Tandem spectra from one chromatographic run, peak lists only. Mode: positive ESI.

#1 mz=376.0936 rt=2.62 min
359.076 10000
360.076 1560

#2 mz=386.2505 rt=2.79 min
91.053 4563
93.069 6494
105.070 5103
109.064 6865
119.087 7236
121.101 5229
131.084 5137
133.102 5137
145.103 6401
157.106 5176
159.117 4695
183.115 5825
254.137 4788
386.251 10000

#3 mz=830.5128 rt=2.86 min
121.101 2502
123.080 2395
161.096 612
223.114 515
229.137 614
269.171 522
279.170 979
297.182 3960
298.188 822
317.212 571
497.287 10000
498.293 1548
514.317 5352
515.317 956

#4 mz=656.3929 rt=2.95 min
339.192 10000
340.193 3274
357.204 2217
358.205 842

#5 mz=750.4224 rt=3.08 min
109.101 1816
119.083 695
155.105 1958
173.119 1805
229.142 10000
241.141 1545
273.184 732
317.206 1292
366.239 851
383.244 2231
395.248 1810
423.275 1704
503.340 1217
750.416 1349

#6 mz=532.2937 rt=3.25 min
123.077 585
266.161 651
267.172 709
279.176 694
284.165 791
287.202 905
297.185 1712
302.182 772
313.184 1481
314.180 702
315.195 1442
331.209 1374
391.225 1498
532.295 10000

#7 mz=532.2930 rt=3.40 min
149.095 434
214.160 402
227.143 386
267.168 430
269.187 1341
287.197 970
295.167 345
297.184 1607
299.199 329
313.178 1471
315.191 1968
367.248 1000
375.212 331
532.292 10000

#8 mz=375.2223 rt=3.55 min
181.124 522
219.100 486
269.189 414
297.187 1011
315.194 10000
316.198 1595

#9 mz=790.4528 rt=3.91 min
199.145 2029
227.126 3120
229.138 3013
267.159 2437
269.180 5532
275.205 3301
283.146 1932
301.161 10000
349.236 5630
423.262 2654
477.272 1801
479.306 2257
495.287 2905
575.354 4609

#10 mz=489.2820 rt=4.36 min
135.113 1134
147.043 2632
149.132 684
165.054 2043
215.180 686
233.187 1996
307.229 1219
325.236 10000
326.241 1160
349.244 717
453.332 681
472.351 2808
473.360 1142
489.281 2136

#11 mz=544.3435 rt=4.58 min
81.067 2842
93.068 3733
95.052 2625
100.052 2546
105.071 4202
109.063 2534
131.085 3904
133.103 3186
133.106 3459
147.115 2866
149.093 4258
159.122 3447
161.092 2729
544.351 10000

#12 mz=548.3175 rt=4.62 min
121.099 1044
151.076 1552
173.100 1108
189.090 978
191.103 1191
203.108 1014
211.152 1250
217.123 1257
239.145 1174
241.160 3564
243.138 1693
281.192 974
299.200 10000
300.202 999

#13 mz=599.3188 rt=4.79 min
105.072 796
109.103 633
121.068 594
159.118 646
171.078 626
173.094 570
199.117 558
225.126 748
267.171 1099
295.169 3247
296.176 615
313.180 10000
314.181 2129
373.209 604

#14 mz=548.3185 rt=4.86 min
173.098 847
185.100 1079
191.109 974
211.147 680
213.128 679
217.125 703
225.129 911
241.161 2394
243.138 1793
253.193 791
271.207 1080
281.191 2189
299.202 10000
300.204 1001

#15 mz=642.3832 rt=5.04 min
83.049 526
95.048 533
105.068 431
107.086 538
109.061 414
131.087 735
135.078 416
143.082 663
149.100 480
445.290 10000
446.297 2544
463.305 9360
464.312 2053

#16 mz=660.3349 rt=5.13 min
105.035 957
123.080 3071
132.062 1254
160.060 10000
263.180 1396
281.187 2793
283.171 1597
295.163 1025
299.196 1376
301.180 1824
313.183 1427
341.211 2104
460.230 1203
660.335 1829

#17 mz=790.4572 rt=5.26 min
107.051 2620
107.089 2266
147.115 2849
257.189 2920
267.156 3118
269.180 4250
301.163 10000
301.191 4783
309.204 2588
333.246 4895
349.244 4043
559.358 3066
575.356 2194
790.463 5332

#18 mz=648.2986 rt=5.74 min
95.051 6343
105.031 6475
131.089 6494
149.095 5786
151.071 8164
159.116 5820
187.112 5176
189.094 6660
203.105 5532
267.177 8027
295.166 9395
311.158 10000
313.170 6509
329.171 5767

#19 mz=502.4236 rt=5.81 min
109.099 200
147.118 246
225.128 153
425.366 236
425.393 168
442.401 436
443.378 198
443.418 172
469.331 153
485.394 288
485.414 284
485.425 207
486.410 217
502.423 10000

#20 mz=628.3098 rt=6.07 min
121.101 647
124.039 1882
171.118 555
197.133 1091
209.133 1829
265.195 7085
266.197 950
283.205 3340
325.217 10000
326.219 1225
343.226 622
448.247 791
466.258 660
526.278 1302

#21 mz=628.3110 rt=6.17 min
124.040 1698
197.132 895
209.133 1421
223.149 506
265.195 6431
266.197 657
283.205 2493
325.217 10000
326.219 1119
343.225 518
388.225 537
448.246 820
466.257 525
526.277 1295

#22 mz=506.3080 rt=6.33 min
121.103 1135
123.080 546
133.104 586
159.113 581
269.188 744
279.174 673
297.183 3491
315.193 1555
331.190 923
455.278 5273
455.351 10000
456.276 816
456.354 1873
489.356 723

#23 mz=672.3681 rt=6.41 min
88.077 10000
145.041 409
283.204 1300
295.171 483
311.169 402
343.223 1208
595.250 444

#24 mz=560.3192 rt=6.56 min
105.034 1937
109.101 2869
209.132 559
225.164 746
227.143 1140
243.175 1323
255.212 797
265.195 1770
283.207 10000
284.209 1265
301.216 1464
343.227 2686
405.243 874
465.264 2472

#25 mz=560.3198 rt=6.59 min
105.034 1049
109.102 1766
201.129 460
225.164 521
227.143 945
243.176 1082
255.210 662
265.196 1396
283.207 10000
284.210 1078
301.217 1202
343.228 2737
405.244 899
465.264 2778

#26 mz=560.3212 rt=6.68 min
105.034 1373
109.102 2267
209.132 420
225.164 602
227.144 971
243.174 1125
255.212 601
265.196 1354
283.207 10000
284.210 941
301.217 1050
343.227 2356
405.243 696
465.264 1708

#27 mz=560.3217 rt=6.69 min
105.034 938
109.102 1740
225.165 574
227.143 899
243.175 1102
255.211 557
265.195 1368
283.208 10000
284.209 1103
301.216 1176
343.228 2856
405.243 787
465.265 2896
466.267 454

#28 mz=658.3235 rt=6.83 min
105.034 2349
209.133 2476
251.180 9561
269.190 4441
279.175 7080
297.186 10000
311.200 1250
315.195 1465
339.195 4058
357.206 2947
399.216 1771
419.221 1666
479.241 1242
581.274 3188

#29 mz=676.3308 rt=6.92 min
105.033 6533
209.132 3733
249.163 3188
263.177 4829
267.173 9043
269.191 3018
279.172 6572
280.180 5405
281.191 5034
297.184 8066
323.201 5425
340.205 4595
341.205 3496
357.204 10000

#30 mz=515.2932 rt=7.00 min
121.100 2346
201.129 1399
213.127 1633
241.156 8574
253.191 1552
271.207 2261
281.190 3301
297.187 1838
299.200 10000
315.191 2935
437.225 3604
438.231 1853
455.284 3088
515.292 1829

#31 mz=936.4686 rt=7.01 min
149.023 1973
205.085 793
269.190 1039
279.167 6343
297.183 5156
339.190 1742
357.205 1781
399.215 1284
459.237 2330
479.241 1274
521.249 984
581.273 10000
582.272 2020
641.293 900

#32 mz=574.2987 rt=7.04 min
121.027 3921
197.133 906
199.149 733
239.180 817
241.158 793
253.195 1338
257.191 1006
271.204 806
281.189 10000
282.190 1230
299.198 6318
300.202 1000
437.231 732
497.251 892

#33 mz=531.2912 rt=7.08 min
121.101 3955
123.080 4463
195.114 1746
199.111 1562
241.132 1344
251.180 1580
255.135 1680
269.186 1284
279.172 3838
297.183 10000
315.190 1570
316.196 1456
454.228 1832
497.288 6646

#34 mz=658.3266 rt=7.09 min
105.033 1332
251.179 3091
269.190 2954
279.175 6255
297.186 10000
298.188 902
315.195 1339
339.195 2490
357.205 2351
399.215 1124
419.220 980
459.236 1371
479.242 1438
581.276 4680

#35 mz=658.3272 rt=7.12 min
105.034 1725
173.132 944
251.179 2485
269.190 2817
279.175 6606
297.186 10000
315.195 1257
339.195 2201
357.206 2034
399.216 1080
419.220 890
459.237 1194
479.243 1279
581.274 4297

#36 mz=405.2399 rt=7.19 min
105.029 1313
109.067 593
147.115 801
171.107 545
173.127 492
185.159 613
189.139 633
227.179 633
242.160 451
255.205 1906
283.207 10000
284.205 1549
284.235 667
405.240 4141

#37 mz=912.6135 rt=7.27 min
283.206 1326
310.310 585
325.215 423
328.321 10000
329.323 1028

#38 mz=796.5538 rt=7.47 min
147.044 2920
253.214 1289
309.243 1451
327.251 10000
327.297 695
328.257 1340
473.300 720
491.293 1193
579.463 4409
597.469 2979
743.513 1726
761.525 2786
762.518 1493
779.532 888

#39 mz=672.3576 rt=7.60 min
88.075 10000
105.034 4077
184.074 8818
209.130 1748
251.180 9009
265.193 1323
269.186 2629
279.174 5107
283.204 1949
297.183 8423
315.191 1238
339.198 1635
353.210 1310
357.202 2466

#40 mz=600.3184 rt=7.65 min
105.034 1475
197.133 1031
211.149 973
225.128 506
239.180 993
253.195 1509
263.180 578
281.192 10000
282.194 1240
299.201 3025
341.210 540
403.226 423
523.269 484

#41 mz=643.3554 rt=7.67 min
94.071 2690
95.085 3743
149.090 2573
210.802 2106
211.150 2427
239.179 4124
253.194 2251
263.180 2603
277.219 2368
281.185 10000
282.194 2954
299.198 2661
327.252 2778
643.361 5264

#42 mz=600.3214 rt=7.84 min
105.034 1016
185.097 497
197.133 1577
211.149 1201
225.128 811
239.180 1466
253.196 2930
263.180 804
271.206 530
281.192 10000
282.193 1019
299.202 4607
300.205 463
341.211 452

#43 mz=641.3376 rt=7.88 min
81.072 2573
105.030 2986
173.126 4224
185.125 2102
189.163 2180
191.147 4597
197.133 1925
203.101 2437
251.187 2986
269.191 3535
279.175 7759
297.185 10000
315.194 3083
507.217 2279

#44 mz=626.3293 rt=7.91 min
103.053 696
131.049 10000
185.095 712
197.133 803
211.146 966
225.129 732
239.179 828
253.196 1112
263.183 800
281.190 9478
282.193 684
299.199 3552
359.218 643
549.284 598

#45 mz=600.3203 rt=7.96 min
105.034 1581
185.096 1029
197.133 2588
211.149 2871
223.148 448
225.128 1412
239.180 1722
253.196 5625
254.199 601
263.180 934
281.192 10000
282.194 972
299.201 4397
300.204 462

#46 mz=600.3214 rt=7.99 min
105.034 1787
185.097 1181
197.133 3484
211.149 3855
223.147 529
225.128 1947
239.180 2177
253.197 6406
254.198 665
263.179 1028
281.192 10000
282.193 1224
299.202 5464
300.205 613

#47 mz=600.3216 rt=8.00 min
105.034 1566
185.097 1142
197.133 3438
211.149 3699
225.128 1844
239.180 2007
253.197 6533
254.199 693
263.180 1028
281.192 10000
282.194 1196
299.202 5654
300.203 549
403.228 517

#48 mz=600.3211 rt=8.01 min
105.034 1934
185.096 1296
197.133 3489
211.149 3767
223.148 517
225.128 1578
239.180 2003
253.196 5737
254.198 553
263.179 948
281.192 10000
282.194 902
299.201 4248
300.203 502

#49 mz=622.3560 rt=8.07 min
83.048 869
121.100 774
171.115 428
195.116 659
197.132 568
209.132 2023
255.211 428
265.195 7856
266.195 853
283.204 3376
325.215 10000
326.219 1407
343.225 919
365.243 480

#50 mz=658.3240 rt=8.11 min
105.033 1438
251.179 2771
269.190 4490
279.175 7134
297.186 10000
298.188 1063
315.195 1514
339.195 2168
357.206 1704
391.227 5308
399.215 1345
401.211 1105
409.237 1559
417.227 1154

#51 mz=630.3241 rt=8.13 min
105.033 1412
121.101 624
195.113 671
197.132 828
209.131 1226
223.146 739
265.194 7905
266.198 1534
268.173 744
283.204 3586
284.213 933
325.215 10000
326.218 1031
343.225 1210

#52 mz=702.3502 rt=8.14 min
105.034 1266
253.195 1694
263.180 7305
264.182 839
281.190 10000
282.193 1115
299.200 2291
323.200 2896
341.211 4375
359.222 987
383.220 2178
401.231 1497
403.226 773
505.257 899

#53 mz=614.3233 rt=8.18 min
105.033 1869
123.080 1008
211.147 2788
225.126 1442
239.178 1656
253.124 1270
253.195 1037
267.174 5269
281.188 7944
285.183 2399
295.167 4126
299.198 2084
313.179 10000
314.178 1006

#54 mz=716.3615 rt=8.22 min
105.033 2092
151.077 809
253.198 1558
263.178 8960
264.182 1315
281.190 10000
282.191 1156
299.201 3525
323.199 3672
324.206 775
341.212 2915
383.217 3230
401.238 1127
625.301 884

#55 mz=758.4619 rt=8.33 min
125.097 724
211.136 856
229.140 1019
261.220 1368
267.157 794
277.217 837
285.172 880
301.164 10000
302.170 1090
335.257 9204
336.258 1666
561.377 7407
562.386 2014
579.381 1052

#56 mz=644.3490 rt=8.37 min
105.034 1932
121.102 927
195.118 788
197.134 1166
209.134 2444
223.149 889
265.200 10000
266.199 1407
283.209 7251
284.210 703
325.222 9194
326.222 2539
343.228 1650
387.233 1213

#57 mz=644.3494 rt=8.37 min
105.034 1886
121.102 889
195.118 797
197.134 1198
209.134 2551
223.149 901
265.200 10000
266.200 1432
283.209 7310
284.210 707
325.221 9238
326.221 2610
343.228 1736
387.234 1334

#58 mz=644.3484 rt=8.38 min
105.033 1926
121.100 899
195.115 757
197.130 1177
209.131 2426
223.146 870
265.197 10000
266.195 1362
283.205 7290
284.205 685
325.217 9229
326.216 2466
343.223 1710
387.227 1175

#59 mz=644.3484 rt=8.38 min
105.032 1913
121.099 895
195.114 836
197.129 1116
209.130 2649
223.144 882
265.195 10000
266.194 1385
283.204 7329
325.215 9404
326.215 2546
343.221 1702
387.226 1279
567.286 715

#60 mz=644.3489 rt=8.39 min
105.032 1541
121.099 799
197.129 911
209.130 2223
223.144 817
265.195 10000
266.194 1381
283.204 7378
284.205 745
325.216 9731
326.215 2698
343.222 1829
387.227 1398
567.286 752

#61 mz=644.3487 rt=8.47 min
105.034 1605
121.102 806
195.118 682
197.133 973
209.134 2109
223.149 795
265.200 10000
266.199 1304
283.209 7021
284.209 676
325.222 9292
326.221 2292
343.228 1593
387.233 1124

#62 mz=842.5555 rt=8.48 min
184.074 883
229.142 1675
261.224 1060
269.170 844
335.258 10000
336.261 1864
349.238 1381
367.247 1696
489.355 1226
529.388 4360
530.391 981
609.456 3059
627.458 3848
628.463 913

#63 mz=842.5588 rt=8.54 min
184.073 1079
229.142 2932
269.175 1387
275.200 1678
335.257 10000
336.259 1116
349.237 1984
367.246 1885
489.357 2693
529.386 3633
569.422 1299
609.447 2585
627.459 3286
628.467 1060

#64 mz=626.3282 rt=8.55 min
131.049 8838
185.097 1473
197.131 2778
211.148 2104
225.127 1361
239.178 2086
253.194 4351
263.179 1028
271.207 934
281.189 10000
282.191 848
299.199 5718
300.201 735
341.211 723

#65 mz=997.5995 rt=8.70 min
121.100 1057
123.079 1064
197.133 621
211.149 950
241.159 3511
271.204 1417
281.188 2032
299.200 5933
313.174 1292
314.180 681
439.283 10000
440.290 1043
499.306 3135
500.304 868

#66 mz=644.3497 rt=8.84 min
105.034 922
121.102 586
195.117 575
197.133 847
209.134 1882
223.149 633
265.199 9233
266.200 1136
283.208 5996
284.209 550
325.221 10000
326.221 2272
343.228 1447
387.233 837

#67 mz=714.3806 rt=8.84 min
88.076 10000
265.190 790
283.206 631
325.217 1346
714.382 1094

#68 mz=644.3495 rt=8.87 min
105.034 773
121.101 441
195.117 519
197.134 687
209.134 1467
223.148 560
265.199 8833
266.199 917
283.208 5146
284.210 438
325.221 10000
326.221 1708
343.227 1172
387.233 702

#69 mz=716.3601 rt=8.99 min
105.032 1865
223.147 1161
253.195 2327
263.179 7056
264.180 1227
281.188 10000
282.194 2058
299.201 2216
323.198 1519
341.208 2288
355.225 1630
373.238 850
385.213 1097
397.231 1503

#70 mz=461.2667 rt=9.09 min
107.049 5635
149.096 10000
295.173 1156
407.332 1593
409.340 1573
424.362 949
425.343 1729
427.358 719
442.370 912
443.251 1110
443.351 1748
444.359 1116
445.365 1866
461.263 2030

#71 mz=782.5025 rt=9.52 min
119.085 515
233.156 1478
251.165 3601
261.224 707
270.314 2328
307.191 1602
325.200 4841
326.196 756
335.256 9829
336.261 1075
567.400 2115
585.413 10000
586.422 1986
603.443 477

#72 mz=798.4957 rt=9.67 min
147.119 419
261.218 721
277.217 434
335.256 10000
336.261 1561
341.197 4019
342.198 586
601.409 5894
602.413 757
619.418 429

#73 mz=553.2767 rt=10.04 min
163.075 1750
267.173 620
295.168 1741
313.179 10000
314.181 1515
355.185 858
553.278 1395

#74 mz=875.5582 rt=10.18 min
353.171 1393
545.285 10000
545.367 461
546.288 1660

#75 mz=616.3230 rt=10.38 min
105.034 1625
121.100 1230
161.098 535
173.097 610
187.111 603
211.111 853
213.127 899
225.128 1842
239.143 982
253.195 1721
281.189 10000
282.194 1028
299.199 838
403.227 481

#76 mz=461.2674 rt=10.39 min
107.049 9800
108.054 422
121.101 753
149.096 10000
150.099 900
295.171 806
409.339 428
427.355 714
445.371 515
461.268 2241

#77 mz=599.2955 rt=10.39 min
105.035 1316
121.102 1580
173.098 740
187.112 765
197.133 554
211.112 1484
211.145 637
213.127 1361
225.126 1835
239.142 1000
253.194 2028
281.189 10000
282.196 1295
299.198 784

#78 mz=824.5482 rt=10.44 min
135.117 469
259.205 510
261.221 410
275.200 1438
276.204 463
333.240 749
335.258 10000
336.260 1477
349.235 4766
351.255 771
609.451 6514
610.453 1560
627.459 4211
628.473 1008

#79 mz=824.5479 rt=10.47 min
219.172 548
257.189 834
261.218 428
275.201 1921
333.240 708
335.257 10000
336.259 1191
349.236 4602
350.242 607
555.405 731
609.450 5947
610.453 1415
627.462 4700
628.466 1311

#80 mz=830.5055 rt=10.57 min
97.065 212
111.045 197
113.129 188
133.121 178
135.112 200
147.042 222
177.130 215
207.132 197
207.150 200
217.194 180
429.207 200
517.394 276
731.422 234
830.512 10000

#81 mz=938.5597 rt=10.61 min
147.044 10000
148.048 634
307.228 1654
323.221 723
325.236 7344
471.275 3110
489.282 1063
557.416 1611
558.427 846
575.426 7271
739.473 2874
740.478 1227
903.527 1678
904.530 635

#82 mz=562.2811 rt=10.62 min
109.102 403
147.047 404
201.053 545
335.161 5444
336.166 2194
395.182 10000
396.182 4563
397.187 470
501.262 1514
502.260 810
562.282 8633

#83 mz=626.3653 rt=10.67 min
88.075 10000
121.063 524
135.125 695
149.094 529
173.096 822
209.136 568
225.133 557
233.158 601
255.139 551
277.156 590
279.223 706
295.170 1566
313.177 7617
314.191 992

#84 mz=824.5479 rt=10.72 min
145.102 883
227.128 6855
261.221 1674
275.200 4353
331.224 1304
335.258 10000
336.259 986
349.236 8213
350.243 964
505.354 1066
609.450 9092
610.456 2076
627.459 9497
628.470 2417

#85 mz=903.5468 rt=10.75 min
295.168 715
313.179 10000
314.183 1373
331.188 681
525.320 1243

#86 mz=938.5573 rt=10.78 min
147.045 10000
233.194 519
307.227 1666
325.234 7104
326.243 873
471.275 2815
489.282 1906
557.419 1816
558.414 666
575.429 6235
576.429 1061
739.475 2343
740.476 666
903.531 975

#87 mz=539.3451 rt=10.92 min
107.049 1421
149.094 1102
195.116 446
197.097 751
197.133 432
209.133 712
223.143 461
237.128 2214
251.179 812
269.191 1345
279.173 10000
297.184 2494
523.305 1028

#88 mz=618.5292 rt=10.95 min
121.104 1115
135.116 1030
147.118 1040
149.131 1050
161.130 2957
175.147 1832
179.141 1220
191.180 6011
203.178 1429
207.174 1115
365.322 2141
383.330 10000
384.329 1903
401.343 2520

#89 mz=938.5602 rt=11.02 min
147.044 10000
251.198 722
307.225 1986
325.237 7905
326.242 1768
471.267 2808
489.284 1276
557.415 3333
575.425 9209
576.428 1609
739.487 3599
740.472 957
903.533 1353
938.555 718

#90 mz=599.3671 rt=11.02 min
95.086 7026
105.072 6597
109.103 8071
133.101 5488
143.083 6138
145.098 8677
147.047 8223
147.115 5010
151.075 7114
159.115 4880
181.121 10000
197.128 4990
281.186 9785
295.177 5078

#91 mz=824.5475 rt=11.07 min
227.128 722
229.141 2362
261.224 1215
275.200 2544
335.258 10000
336.259 854
349.239 3442
367.250 659
489.358 2257
507.366 679
529.384 1309
609.448 2517
610.455 954
627.461 3535

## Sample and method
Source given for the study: eudicotyledons
Instrument: Maxis II q-TOF
Preparation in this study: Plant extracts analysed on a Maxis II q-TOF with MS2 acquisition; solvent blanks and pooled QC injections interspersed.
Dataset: Various plant parts
MassIVE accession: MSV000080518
